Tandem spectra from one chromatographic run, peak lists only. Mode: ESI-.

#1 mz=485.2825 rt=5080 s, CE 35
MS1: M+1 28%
```
280.147 48,
281.216 6,
372.214 3,
386.173 4,
413.341 7,
421.393 49,
422.449 11,
428.322 20,
429.305 39,
430.384 7,
455.265 7,
467.385 3,
469.304 100,
470.293 61,
471.340 10
```

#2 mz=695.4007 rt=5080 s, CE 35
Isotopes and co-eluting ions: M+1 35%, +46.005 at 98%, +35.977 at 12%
```
245.278 6,
249.096 19,
367.933 7,
398.343 6,
415.747 6,
441.378 100,
442.509 53,
463.524 13,
464.257 11,
486.122 10,
501.457 25,
502.391 24,
535.478 6,
631.122 7,
632.143 57,
646.834 6,
650.574 6,
652.273 8,
652.964 7,
656.087 7,
677.522 37,
678.398 75
```

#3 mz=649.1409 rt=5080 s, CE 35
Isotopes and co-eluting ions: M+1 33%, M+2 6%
```
395.248 2,
397.390 3,
419.225 4,
489.179 4,
504.340 6,
513.580 2,
518.559 6,
533.524 3,
566.542 3,
568.854 4,
579.723 3,
587.555 3,
602.580 2,
605.320 100,
607.352 2,
611.577 3,
617.351 3,
628.885 3,
630.388 10,
631.469 6
```

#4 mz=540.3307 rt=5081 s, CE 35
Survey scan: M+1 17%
```
480.261 100,
494.306 3,
521.540 3
```

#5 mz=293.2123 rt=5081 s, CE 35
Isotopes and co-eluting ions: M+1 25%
```
113.087 7,
130.940 3,
161.129 5,
163.052 4,
175.109 2,
177.075 3,
179.181 14,
181.112 3,
195.117 37,
196.247 7,
205.230 27,
207.152 3,
221.116 5,
223.188 12,
224.180 19,
231.208 7,
233.108 5,
236.292 7,
237.196 5,
249.120 24,
251.252 4,
275.230 100
```

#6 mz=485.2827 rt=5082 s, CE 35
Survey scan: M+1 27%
```
280.177 47,
281.172 6,
372.327 2,
386.261 5,
413.249 7,
414.419 2,
421.387 43,
422.425 11,
427.293 8,
428.316 22,
429.283 38,
430.282 5,
455.273 7,
467.397 4,
469.272 100,
470.345 61,
471.454 8
```

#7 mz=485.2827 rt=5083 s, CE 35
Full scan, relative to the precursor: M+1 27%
```
280.116 27,
281.271 24,
282.265 3,
386.298 3,
387.354 3,
413.236 3,
414.293 4,
422.419 30,
423.370 4,
428.371 17,
429.303 35,
430.268 26,
431.365 4,
440.132 3,
455.429 2,
456.202 3,
468.216 4,
469.346 21,
470.361 100,
471.322 47,
472.406 5
```

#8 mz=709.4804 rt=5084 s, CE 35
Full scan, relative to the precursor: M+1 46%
```
279.229 100,
280.336 33,
429.282 4,
447.441 12,
448.444 5,
655.604 2,
664.361 2,
692.405 4
```

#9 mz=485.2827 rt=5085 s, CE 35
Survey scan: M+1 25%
```
280.201 37,
281.268 22,
282.166 4,
386.175 2,
387.256 5,
413.263 3,
414.310 6,
415.296 2,
421.303 21,
422.373 34,
427.279 3,
428.310 20,
429.268 38,
430.380 28,
431.451 3,
440.288 4,
455.541 2,
456.345 3,
469.528 50,
470.357 100,
471.431 49,
472.393 3
```

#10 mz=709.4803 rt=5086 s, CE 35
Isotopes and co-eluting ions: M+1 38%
```
279.231 100,
447.285 14,
448.349 3,
611.369 2,
622.375 2
```

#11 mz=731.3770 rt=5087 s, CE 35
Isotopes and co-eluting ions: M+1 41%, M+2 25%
```
209.101 82,
249.242 100,
268.954 50,
270.965 37,
319.210 24,
381.333 85,
387.796 35,
431.089 48,
482.015 22,
484.766 37,
490.172 44,
505.424 38,
537.196 26,
615.730 60,
625.821 23,
657.231 31,
663.538 23,
671.166 47,
687.842 44,
699.613 30,
708.895 24,
713.364 61
```

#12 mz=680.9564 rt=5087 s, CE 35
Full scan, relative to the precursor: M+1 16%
```
281.059 70,
331.126 36,
350.231 19,
369.155 30,
381.176 23,
382.335 53,
419.106 23,
445.343 92,
481.326 35,
493.099 22,
517.985 21,
607.635 34,
610.283 25,
617.240 42,
620.656 22,
634.623 60,
635.522 72,
636.279 100,
637.225 81,
644.061 79,
648.324 56,
660.678 45
```

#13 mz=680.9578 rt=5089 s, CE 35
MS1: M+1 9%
```
269.151 12,
281.048 27,
324.090 7,
330.971 14,
340.132 8,
344.003 11,
380.994 11,
419.102 8,
428.805 12,
431.316 8,
480.885 14,
531.141 16,
549.771 9,
576.649 9,
604.676 7,
616.816 34,
634.880 13,
636.166 100,
637.173 20,
641.281 11,
662.538 47,
663.408 21
```

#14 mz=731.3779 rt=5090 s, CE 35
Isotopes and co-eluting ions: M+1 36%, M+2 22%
```
209.128 33,
249.162 45,
281.032 21,
323.084 14,
331.215 15,
381.097 13,
397.341 14,
418.872 20,
431.282 11,
444.969 21,
485.352 13,
531.064 55,
569.558 12,
599.960 20,
605.264 17,
672.545 13,
673.242 22,
684.017 20,
686.883 27,
695.242 13,
703.371 19,
713.322 100
```

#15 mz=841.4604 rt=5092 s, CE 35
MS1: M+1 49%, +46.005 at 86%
```
248.944 17,
263.296 16,
379.184 88,
397.133 100,
414.813 17,
427.358 11,
551.087 12,
590.868 57,
591.525 70,
609.359 72,
628.979 70,
646.866 66,
679.786 12,
731.000 35,
777.154 18,
793.876 24,
795.118 52,
803.554 12,
805.765 27,
807.416 18,
822.573 16,
823.227 23
```

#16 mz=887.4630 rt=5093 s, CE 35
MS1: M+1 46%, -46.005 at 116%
```
393.147 43,
471.451 31,
485.170 28,
525.407 66,
533.509 41,
556.290 40,
632.612 30,
695.356 62,
743.031 23,
753.196 39,
756.675 38,
783.011 41,
785.521 67,
787.612 30,
795.325 28,
811.859 33,
823.062 23,
833.760 39,
842.754 85,
851.810 72,
869.014 100,
870.034 25
```

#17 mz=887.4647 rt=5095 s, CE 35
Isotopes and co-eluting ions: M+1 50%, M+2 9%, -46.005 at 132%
```
414.704 8,
461.782 12,
555.079 21,
626.634 21,
733.748 10,
765.000 8,
782.876 100,
787.527 13,
797.072 10,
808.738 14,
819.302 26,
829.248 15,
841.036 65,
843.300 24,
851.465 12,
868.453 17,
869.122 7,
885.377 15
```

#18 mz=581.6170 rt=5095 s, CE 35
```
169.101 11,
269.138 26,
280.983 31,
319.222 12,
331.151 26,
337.080 16,
381.130 28,
431.134 20,
436.028 11,
483.259 20,
487.458 10,
504.479 23,
507.564 17,
521.269 16,
523.239 25,
535.903 15,
537.348 15,
545.278 43,
553.330 23,
562.923 16,
563.538 100,
566.237 20
```

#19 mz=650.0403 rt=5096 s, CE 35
```
203.183 15,
225.274 12,
267.141 9,
356.786 19,
365.146 18,
367.250 15,
377.067 9,
387.063 15,
479.107 15,
483.269 18,
511.279 14,
515.295 13,
524.420 28,
525.493 20,
543.748 11,
587.688 31,
588.574 12,
606.026 94,
606.760 11,
617.392 9,
620.656 11,
631.393 100
```

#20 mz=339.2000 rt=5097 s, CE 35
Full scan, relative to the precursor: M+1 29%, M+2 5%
```
170.014 4,
182.979 100,
184.092 7,
197.109 4,
225.103 3,
226.030 3,
239.174 5,
252.932 2,
275.242 3,
293.197 2,
295.259 6,
321.280 19,
323.224 3
```

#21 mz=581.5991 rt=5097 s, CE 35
```
169.005 24,
269.111 9,
281.075 27,
285.307 10,
331.091 13,
371.453 16,
373.089 10,
381.028 45,
430.982 14,
439.247 10,
453.276 9,
467.460 25,
483.421 19,
521.081 28,
523.481 20,
534.479 17,
535.665 21,
537.345 66,
545.146 24,
546.562 9,
561.147 30,
563.357 100
```

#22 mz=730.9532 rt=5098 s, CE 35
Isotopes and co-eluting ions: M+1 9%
```
209.137 48,
253.283 48,
280.838 74,
295.855 31,
331.031 91,
381.236 35,
419.354 75,
430.969 34,
436.278 64,
506.681 36,
554.292 31,
627.074 46,
667.431 40,
668.359 86,
684.511 100,
686.856 49,
690.615 35,
693.576 64,
703.351 54,
712.496 52,
713.266 46,
717.291 39
```

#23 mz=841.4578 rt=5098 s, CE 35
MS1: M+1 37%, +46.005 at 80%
```
249.284 36,
254.201 20,
294.327 27,
378.969 42,
397.423 48,
398.257 32,
443.429 28,
474.362 18,
533.385 20,
539.460 21,
591.060 73,
592.334 100,
610.475 82,
630.459 75,
648.138 73,
748.128 22,
761.631 17,
776.890 18,
778.649 47,
779.479 55,
780.610 21,
808.151 23
```

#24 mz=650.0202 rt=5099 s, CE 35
```
271.045 8,
365.873 10,
367.269 14,
370.844 7,
387.331 7,
399.184 9,
401.088 8,
440.109 7,
479.405 9,
547.617 17,
562.557 8,
586.358 15,
586.977 21,
587.820 7,
589.229 20,
591.740 11,
606.039 100,
607.304 14,
613.043 22,
615.475 10,
631.288 52,
632.358 20
```

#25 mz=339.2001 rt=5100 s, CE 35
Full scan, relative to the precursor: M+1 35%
```
169.979 4,
182.936 100,
184.036 7,
197.088 9,
225.147 3,
226.037 4,
239.085 6,
253.191 4,
275.272 8,
295.353 9,
321.138 14,
323.342 3
```

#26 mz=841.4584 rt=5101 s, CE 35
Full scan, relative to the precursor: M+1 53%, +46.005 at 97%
```
253.059 33,
379.132 47,
380.119 36,
397.288 99,
398.293 27,
415.203 21,
416.057 29,
442.249 25,
535.100 25,
538.938 21,
591.176 74,
592.232 100,
609.364 26,
629.148 38,
629.998 35,
647.287 33,
648.118 46,
757.960 47,
762.956 36,
774.399 22,
783.085 24,
806.342 45
```

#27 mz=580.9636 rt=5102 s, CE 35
```
219.125 27,
227.229 21,
281.206 28,
286.080 25,
310.766 28,
319.120 40,
330.962 65,
357.017 30,
381.079 46,
383.229 35,
415.213 24,
438.348 38,
493.886 42,
506.434 19,
519.291 65,
520.504 24,
535.637 24,
536.902 100,
537.687 28,
549.860 27,
562.414 75,
563.553 74
```

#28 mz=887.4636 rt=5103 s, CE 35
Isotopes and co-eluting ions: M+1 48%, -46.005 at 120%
```
268.199 6,
340.248 5,
425.959 25,
587.097 12,
608.305 10,
697.811 14,
699.276 12,
741.592 9,
744.534 8,
781.023 100,
784.529 8,
788.115 13,
825.590 13,
842.738 24,
845.496 12,
848.002 35,
852.538 46,
870.409 37,
872.823 14
```

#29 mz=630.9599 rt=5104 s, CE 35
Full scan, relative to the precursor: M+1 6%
```
199.022 67,
218.961 69,
272.952 29,
279.329 91,
281.224 94,
319.144 26,
448.224 43,
455.278 22,
485.402 49,
498.880 23,
540.750 31,
541.508 27,
547.698 22,
563.209 72,
570.478 36,
572.794 29,
584.206 80,
585.393 55,
587.107 38,
593.235 50,
597.342 38,
612.324 100
```

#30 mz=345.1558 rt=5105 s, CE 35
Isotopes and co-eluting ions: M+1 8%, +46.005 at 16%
```
100.988 11,
113.073 5,
136.997 3,
147.005 6,
159.004 19,
161.009 54,
181.037 5,
183.125 93,
203.152 3,
205.198 4,
253.314 3,
257.251 5,
259.931 3,
281.037 12,
285.281 10,
287.262 5,
301.139 46,
302.108 4,
309.191 9,
317.210 26,
327.335 100,
330.213 4
```

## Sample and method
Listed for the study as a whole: Petroselinum crispum, blank sample
Mass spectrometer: LTQ-FT (Thermo Fisher Scientific)
This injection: organism: Petroselinum crispum; treatment: greenhouse grown; tissue: shoot; cultivar: Paramount
Dataset: LC-MS analysis of parsley
